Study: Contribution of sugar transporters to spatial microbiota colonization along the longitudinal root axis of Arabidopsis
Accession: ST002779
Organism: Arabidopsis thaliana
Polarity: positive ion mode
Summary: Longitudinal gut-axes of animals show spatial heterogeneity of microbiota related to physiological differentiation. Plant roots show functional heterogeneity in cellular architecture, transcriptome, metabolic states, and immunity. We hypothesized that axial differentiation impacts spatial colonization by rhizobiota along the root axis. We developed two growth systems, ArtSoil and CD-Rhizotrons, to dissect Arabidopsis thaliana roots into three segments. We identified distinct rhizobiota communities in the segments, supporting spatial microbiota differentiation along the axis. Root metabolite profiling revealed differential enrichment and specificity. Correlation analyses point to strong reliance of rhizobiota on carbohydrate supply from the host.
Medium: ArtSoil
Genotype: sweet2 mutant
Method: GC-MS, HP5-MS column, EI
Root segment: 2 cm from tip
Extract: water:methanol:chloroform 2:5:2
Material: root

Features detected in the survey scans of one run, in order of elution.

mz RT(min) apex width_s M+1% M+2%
175.0 14.53 2.0e3 2 - -
163.0 14.53 1.6e3 2 - -
189.0 14.54 9.4e3 2 - -
364.2 14.54 7.1e3 2 38 17
191.0 14.54 5.7e3 2 - -
278.1 14.54 3.5e3 2 - -
291.1 14.54 2.2e3 2 - -
256.0 14.54 1.8e3 2 - -
336.1 14.54 1.7e3 2 - -
279.0 14.54 1.8e3 2 - -
293.1 14.58 4.1e3 2 - -
345.1 14.58 2.5e3 2 32 -
219.1 14.59 1.5e4 2 - -
292.1 14.59 1.1e4 2 - -
365.1 14.59 4.6e3 2 32 16
306.1 14.59 3.7e3 2 - -
435.2 14.59 3.3e3 2 - -
142.0 14.59 3.3e3 3 - -
301.1 14.59 2.4e3 2 - -
436.1 14.59 1.9e3 2 38 -
233.0 14.59 1.9e3 3 - -
247.1 14.59 1.1e4 2 28 12
305.1 14.59 9.9e3 2 - -
220.1 14.59 5.1e3 2 - -
221.0 14.59 4.7e3 3 - -
163.0 14.59 2.1e3 3 21 -
169.0 14.59 2.0e3 2 - -
271.0 14.59 2.0e3 3 - -
294.1 14.59 1.9e3 2 - -
375.1 14.59 1.9e3 2 - -
466.2 14.59 1.8e3 2 50 -
157.0 14.59 1.4e4 2 - -
117.0 14.59 1.2e4 2 - -
132.0 14.59 1.2e4 2 - -
116.0 14.59 1.1e4 2 - -
259.1 14.59 9.7e3 2 - -
129.0 14.59 8.4e3 3 - -
319.1 14.59 5.6e3 2 - -
229.1 14.59 4.9e3 2 - -
89.0 14.59 4.8e3 3 - -
85.0 14.59 3.4e3 2 - -
155.0 14.59 3.2e3 2 - -
198.0 14.59 2.9e3 2 - -
160.0 14.59 2.8e3 2 - -
71.0 14.59 2.6e3 2 - -
361.1 14.59 2.6e3 2 30 24
232.0 14.59 2.2e3 2 - -
119.0 14.59 2.2e3 3 - -
197.0 14.59 2.1e3 2 - -
291.1 14.59 1.8e3 3 - -
272.0 14.59 1.8e3 2 - -
72.1 14.60 1.4e4 2 - -
262.1 14.60 1.4e4 2 - -
202.1 14.60 1.4e4 2 - -
204.1 14.60 1.4e4 2 - -
99.0 14.60 1.2e4 2 - -
101.0 14.60 1.2e4 2 - -
191.1 14.60 1.0e4 2 20 15
159.0 14.60 9.0e3 2 - -
246.1 14.60 8.9e3 2 - -
158.0 14.60 7.7e3 2 - -
263.1 14.60 7.7e3 2 23 13
102.0 14.60 7.6e3 2 - -
143.0 14.60 7.2e3 2 - -
260.1 14.60 6.7e3 1 - -
288.1 14.60 6.6e3 2 - -
335.1 14.60 6.1e3 2 33 15
186.1 14.60 6.0e3 2 - -
86.0 14.60 6.0e3 2 - -
175.0 14.60 6.0e3 2 - -
84.0 14.60 5.1e3 2 - -
329.1 14.60 5.1e3 2 - -
257.1 14.60 4.7e3 2 - -
302.1 14.60 4.6e3 2 - -
216.1 14.60 4.4e3 2 - -
230.1 14.60 4.3e3 2 - -
70.0 14.60 3.9e3 2 - -
199.0 14.60 3.5e3 2 - -
214.1 14.60 2.9e3 2 - -
118.0 14.60 2.9e3 2 - -
135.0 14.60 2.8e3 3 - -
144.0 14.60 2.6e3 2 - -
341.1 14.60 2.6e3 2 - -
304.1 14.60 2.5e3 2 - -
161.0 14.60 2.4e3 2 - -
87.0 14.60 2.4e3 2 - -
113.0 14.60 2.4e3 2 - -
241.1 14.60 2.3e3 2 - -
213.0 14.60 2.3e3 2 - -
185.0 14.60 2.2e3 2 - -
156.0 14.60 2.1e3 3 - -
170.1 14.60 1.9e3 2 - -
286.0 14.60 1.7e3 2 - -
227.0 14.60 1.7e3 2 - -
273.0 14.60 1.7e3 2 - -
176.0 14.60 1.7e3 2 - -
270.0 14.60 1.6e3 3 - -
203.1 14.60 8.2e3 2 - -
318.1 14.60 7.9e3 2 - -
242.1 14.60 7.8e3 2 - -
115.0 14.60 7.5e3 2 - -
215.1 14.60 6.7e3 2 - -
315.1 14.60 5.5e3 2 - -
231.1 14.60 5.4e3 2 - -
200.0 14.60 5.1e3 2 - -
314.1 14.60 4.3e3 2 - -
114.0 14.60 4.2e3 2 - -
303.1 14.60 4.2e3 2 - -
141.0 14.60 3.4e3 2 - -
289.1 14.60 3.3e3 2 - -
145.0 14.60 2.9e3 2 - -
285.1 14.60 2.9e3 2 - -
228.0 14.60 2.6e3 2 - -
279.1 14.60 1.8e3 3 25 -
445.2 14.60 1.8e3 2 - -
98.0 14.60 1.7e3 2 - -
277.1 14.61 1.0e4 3 28 -
364.2 14.61 6.8e3 2 - -
503.3 14.64 5.4e3 2 48 -
403.2 14.64 5.1e3 2 42 28
520.3 14.64 8.2e3 2 30 13
505.2 14.64 1.8e3 2 18 -
299.1 14.66 1.8e3 2 - -
379.1 14.69 1.7e3 2 38 20
295.0 14.74 1.6e3 3 - -
242.1 14.75 6.8e3 2 - -
144.0 14.75 6.4e3 2 - -
196.0 14.75 3.4e3 2 - -
112.0 14.75 3.0e3 2 - -
434.2 14.75 2.6e3 2 - -
98.0 14.75 2.2e3 3 - -
142.0 14.75 1.5e4 2 - -
276.1 14.75 1.4e4 2 - -
202.1 14.75 1.4e4 2 - -
128.1 14.75 1.3e4 2 - -
116.0 14.75 1.2e4 2 - -
132.1 14.75 1.1e4 2 - -
268.1 14.75 9.9e3 2 - -
235.1 14.75 9.3e3 2 - -
113.0 14.75 7.7e3 2 - -
259.1 14.75 6.8e3 2 - -
82.0 14.75 6.7e3 2 - -
88.0 14.75 6.3e3 2 - -
334.2 14.75 6.1e3 2 38 -
99.0 14.75 5.8e3 2 - -
86.0 14.75 5.4e3 2 - -
87.0 14.75 5.2e3 3 - -
141.0 14.75 5.1e3 2 - -
170.0 14.75 5.1e3 2 - -
248.1 14.75 4.9e3 2 - -
168.0 14.75 4.6e3 2 - -
303.1 14.75 4.6e3 2 - -
432.2 14.75 4.4e3 2 - -
554.3 14.75 4.3e3 2 55 -
61.0 14.75 4.2e3 2 - -
155.0 14.75 4.1e3 2 - -
70.0 14.75 4.0e3 2 - -
85.0 14.75 4.0e3 2 - -
97.0 14.75 3.7e3 3 - -
198.0 14.75 3.6e3 2 - -
152.0 14.75 3.6e3 2 - -
185.0 14.75 3.2e3 2 - -
180.0 14.75 3.0e3 2 - -
422.2 14.75 2.9e3 2 46 24
272.1 14.75 2.9e3 2 - -
258.1 14.75 2.7e3 2 - -
314.1 14.75 2.6e3 2 - -
379.1 14.75 2.1e3 2 - -
68.0 14.75 2.1e3 2 - -
315.1 14.75 2.1e3 2 - -
81.0 14.75 2.0e3 3 - -
289.1 14.75 2.0e3 2 - -
405.1 14.75 1.9e3 2 - -
227.0 14.75 1.8e3 2 - -
139.0 14.75 1.7e3 2 - -
253.0 14.75 1.6e3 2 - -
466.3 14.75 1.5e4 2 37 19
83.0 14.75 1.5e4 2 - -
464.2 14.75 1.3e4 2 45 -
127.0 14.75 1.2e4 4 - -
332.1 14.75 1.2e4 2 - -
279.1 14.75 1.2e4 2 27 -
115.0 14.75 1.2e4 2 - -
344.2 14.75 1.2e4 2 - -
247.1 14.75 1.1e4 2 - -
270.1 14.75 1.1e4 2 - -
245.1 14.75 1.1e4 2 - -
256.1 14.75 1.1e4 2 - -
265.1 14.75 1.0e4 2 27 17
302.1 14.75 9.9e3 2 - -
333.1 14.75 9.1e3 2 - -
331.2 14.75 9.0e3 2 - -
345.1 14.75 8.9e3 2 - -
358.2 14.75 8.6e3 2 - -
169.1 14.75 8.5e3 2 - -
390.2 14.75 8.2e3 2 43 25
260.1 14.75 7.8e3 2 - -
228.1 14.75 7.5e3 2 - -
304.1 14.75 7.2e3 2 - -
188.1 14.75 6.4e3 2 - -
448.2 14.75 6.2e3 2 46 -
240.1 14.75 6.1e3 2 - -
214.1 14.75 6.0e3 2 - -
187.1 14.75 6.0e3 2 - -
209.0 14.75 5.8e3 2 - -
126.0 14.75 5.5e3 3 - -
200.0 14.75 5.4e3 2 - -
151.0 14.75 5.1e3 2 - -
336.1 14.75 5.0e3 2 - -
66.0 14.75 5.0e3 4 - -
84.0 14.75 4.9e3 2 - -
290.1 14.75 4.8e3 2 - -
359.1 14.75 4.4e3 2 - -
67.0 14.75 4.4e3 2 - -
342.1 14.75 4.2e3 2 - -
316.1 14.75 4.1e3 2 - -
257.1 14.75 4.1e3 2 - -
346.2 14.75 4.0e3 2 - -
241.1 14.75 4.0e3 3 - -
71.1 14.75 3.7e3 2 - -
286.1 14.75 3.7e3 2 26 -
393.1 14.75 3.2e3 2 - -
360.1 14.75 3.1e3 2 39 23
236.1 14.75 3.1e3 2 - -
480.2 14.75 3.1e3 2 35 27
154.0 14.75 3.0e3 2 - -
350.1 14.75 3.0e3 2 - -
254.1 14.75 3.0e3 2 - -
523.3 14.75 2.8e3 2 - -
140.0 14.75 2.7e3 2 - -
111.0 14.75 2.7e3 2 - -
420.2 14.75 2.6e3 2 - -
80.0 14.75 2.5e3 4 - -
337.1 14.75 2.4e3 2 38 10
249.0 14.75 2.4e3 2 - -
288.1 14.75 2.2e3 2 - -
347.1 14.75 2.1e3 3 - -
237.0 14.75 2.1e3 2 - -
110.0 14.75 2.0e3 3 - -
255.0 14.75 1.8e3 2 - -
348.1 14.75 1.8e3 2 - -
363.2 14.75 1.6e3 1 - -
330.1 14.76 6.5e3 2 - -
261.1 14.76 5.3e3 2 - -
389.2 14.76 5.1e3 2 - -
271.1 14.76 4.1e3 2 - -
433.2 14.76 3.4e3 2 - -
328.1 14.76 3.3e3 2 - -
107.0 14.76 2.9e3 3 - -
182.0 14.76 2.3e3 2 - -
381.1 14.76 1.8e3 2 - -
96.0 14.76 1.7e3 5 - -
351.1 14.76 1.6e3 2 - -
166.0 14.76 1.6e3 2 - -
153.0 14.76 1.6e3 2 - -
450.2 14.76 1.9e3 2 39 -
524.3 14.76 1.6e3 2 51 -
313.2 14.80 1.7e3 2 - -
128.1 14.80 6.3e3 2 - -
228.1 14.80 3.0e3 2 - -
146.1 14.80 2.5e3 3 - -
176.0 14.80 2.4e3 2 - -
330.1 14.80 2.1e3 2 - -
329.1 14.80 2.0e3 2 - -
434.2 14.81 2.0e3 2 - -
188.1 14.81 1.3e4 2 - -
243.1 14.81 3.0e3 3 - -
404.2 14.81 1.9e3 2 - -
430.1 14.81 1.7e3 2 - -
518.3 14.81 9.0e3 2 53 29
428.2 14.81 5.8e3 2 - -
403.2 14.81 4.1e3 2 - -
429.2 14.81 3.1e3 2 - -
155.0 14.82 3.0e3 3 - -
273.1 14.82 2.8e3 2 - -
154.1 14.82 8.5e3 2 - -
254.1 14.82 3.9e3 2 - -
303.1 14.82 3.4e3 2 - -
110.0 14.83 2.6e3 3 - -
299.2 14.88 8.7e3 2 - -
145.0 14.88 2.8e3 4 - -
132.1 14.88 4.2e3 4 - -
324.1 14.90 2.4e3 2 26 16
294.0 14.90 1.8e3 2 - -
293.1 14.90 4.0e3 2 - -
270.1 14.90 2.3e3 2 - -
97.0 14.90 2.0e3 5 - -
106.0 14.90 1.6e3 3 - -
191.1 14.91 1.4e4 2 22 12
291.1 14.91 1.3e4 2 - -
201.1 14.91 1.3e4 2 - -
235.1 14.91 9.9e3 2 24 12
190.0 14.91 7.9e3 2 - -
231.1 14.91 7.3e3 2 - -
143.0 14.91 6.7e3 2 - -
177.1 14.91 6.5e3 2 - -
214.1 14.91 6.2e3 2 - -
234.1 14.91 6.2e3 2 - -
203.0 14.91 6.0e3 2 - -
101.0 14.91 5.8e3 2 - -
274.1 14.91 4.8e3 2 - -
172.0 14.91 4.7e3 2 - -
243.0 14.91 4.1e3 3 - -
175.0 14.91 3.9e3 2 22 -
102.1 14.91 3.7e3 2 - -
232.1 14.91 3.5e3 2 - -
273.1 14.91 2.8e3 2 - -
347.1 14.91 2.7e3 2 35 -
302.1 14.91 2.6e3 2 - -
279.1 14.91 2.5e3 2 - -
128.0 14.91 2.3e3 3 - -
374.1 14.91 1.9e3 2 41 -
265.0 14.91 1.8e3 2 - -
333.1 14.91 1.8e3 2 - -
88.0 14.91 1.7e3 2 - -
304.1 14.91 1.7e3 2 - -
277.1 14.91 1.4e4 2 - -
131.0 14.91 1.4e4 2 - -
305.1 14.91 1.2e4 2 - -
230.1 14.91 1.0e4 2 - -
130.0 14.91 9.4e3 2 - -
100.0 14.91 8.5e3 3 - -
221.1 14.91 7.9e3 2 23 14
163.0 14.91 7.7e3 2 20 12
268.1 14.91 5.7e3 2 - -
278.1 14.91 5.6e3 2 - -
306.1 14.91 5.2e3 2 - -
292.1 14.91 4.9e3 2 - -
186.0 14.91 4.7e3 2 - -
376.2 14.91 4.7e3 2 36 23
300.1 14.91 4.3e3 3 33 -
337.1 14.91 4.1e3 2 32 17
244.1 14.91 3.7e3 2 - -
83.0 14.91 3.6e3 2 - -
173.0 14.91 3.6e3 3 - -
169.0 14.91 3.6e3 2 - -
242.0 14.91 3.5e3 2 - -
116.0 14.91 3.4e3 3 - -
246.1 14.91 3.3e3 2 - -
245.0 14.91 3.2e3 2 - -
216.1 14.91 3.1e3 2 - -
115.0 14.91 2.9e3 3 - -
269.1 14.91 2.8e3 2 - -
275.1 14.91 2.6e3 2 - -
342.1 14.91 2.4e3 2 - -
262.0 14.91 2.2e3 2 - -
332.1 14.91 2.1e3 3 - -
187.0 14.91 2.1e3 2 - -
114.0 14.91 1.9e3 2 - -
113.0 14.91 1.9e3 3 - -
209.0 14.91 1.9e3 2 - -
174.0 14.91 1.8e3 2 - -
210.0 14.91 1.7e3 3 - -
87.0 14.91 1.7e3 3 - -
178.0 14.91 1.7e3 2 - -
464.2 14.91 1.6e3 2 37 -
202.1 14.91 4.4e3 3 - -
215.1 14.91 2.9e3 2 - -
247.1 14.91 2.8e3 2 - -
188.0 14.91 2.7e3 3 - -
365.1 14.91 2.6e3 2 34 22
331.1 14.91 2.6e3 3 - -
344.1 14.91 2.5e3 2 38 23
259.0 14.91 2.4e3 2 - -
142.0 14.91 2.0e3 3 - -
328.1 14.93 1.8e3 3 - -
281.1 14.95 4.0e3 3 - -
354.1 14.95 2.1e3 2 - -
355.0 14.95 1.8e3 3 - -
280.1 14.95 8.4e3 2 - -
179.1 14.95 4.6e3 2 - -
282.0 14.95 1.7e3 2 - -
245.1 14.96 2.6e3 2 - -
299.3 14.97 9.7e3 2 26 10
244.1 15.01 3.9e3 2 - -
205.0 15.01 4.9e3 3 - -
319.1 15.02 2.8e3 2 30 20
374.1 15.07 5.2e3 2 29 13
160.0 15.08 2.9e3 2 - -
319.1 15.08 1.9e3 2 - -
333.1 15.08 8.2e3 3 - -
334.1 15.09 3.7e3 2 - -
205.1 15.10 7.5e3 4 23 -
117.0 15.10 5.7e3 4 - -
359.0 15.10 2.3e3 2 - -
345.1 15.10 2.0e3 2 - -
259.0 15.10 1.9e3 2 - -
215.0 15.10 1.7e3 2 - -
218.1 15.11 2.4e3 2 - -
191.0 15.12 4.9e3 3 - -
279.0 15.13 3.1e3 2 - -
249.0 15.13 3.0e3 2 23 -
295.1 15.13 1.2e4 2 31 21
327.0 15.13 1.1e4 2 31 24
267.0 15.13 1.1e4 2 26 21
325.0 15.13 7.6e3 2 36 -
475.0 15.13 7.1e3 2 44 -
399.0 15.13 6.8e3 2 41 -
265.0 15.13 5.9e3 2 - -
459.0 15.13 4.6e3 2 43 -
